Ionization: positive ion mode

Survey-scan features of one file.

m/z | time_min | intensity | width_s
670.781 | 2.46 | 4.6e3 | 2
651.805 | 2.47 | 2.5e4 | 2
405.215 | 2.47 | 2.0e4 | 2
405.415 | 2.47 | 1.8e4 | 2
507.019 | 2.47 | 1.5e4 | 2
516.006 | 2.47 | 1.2e4 | 2
335.896 | 2.47 | 7.4e3 | 1
687.668 | 2.47 | 6.1e3 | 2
389.554 | 2.47 | 5.9e3 | 2
515.317 | 2.47 | 5.8e3 | 1
413.209 | 2.47 | 5.7e3 | 2
486.548 | 2.47 | 5.4e3 | 2
389.884 | 2.47 | 5.3e3 | 2
336.145 | 2.47 | 5.3e3 | 2
502.017 | 2.47 | 4.6e3 | 2
401.616 | 2.47 | 4.5e3 | 2
502.265 | 2.47 | 4.5e3 | 2
460.169 | 2.47 | 4.3e3 | 2
401.819 | 2.47 | 4.3e3 | 2
473.897 | 2.48 | 2.5e4 | 2
471.202 | 2.48 | 2.4e4 | 2
674.685 | 2.48 | 1.6e4 | 2
596.321 | 2.48 | 1.6e4 | 2
405.618 | 2.48 | 1.3e4 | 2
515.758 | 2.48 | 1.1e4 | 2
413.008 | 2.48 | 8.7e3 | 2
412.805 | 2.48 | 8.5e3 | 2
488.285 | 2.48 | 8.5e3 | 2
355.930 | 2.48 | 8.5e3 | 2
454.728 | 2.48 | 7.9e3 | 2
710.338 | 2.48 | 7.8e3 | 2
483.853 | 2.48 | 6.8e3 | 2
459.558 | 2.48 | 5.9e3 | 2
443.688 | 2.48 | 5.6e3 | 3
702.357 | 2.48 | 4.7e3 | 1
722.380 | 2.48 | 4.6e3 | 2
468.574 | 2.48 | 4.4e3 | 2
354.156 | 2.48 | 4.2e3 | 2
477.560 | 2.48 | 2.2e4 | 2
646.845 | 2.48 | 1.5e4 | 2
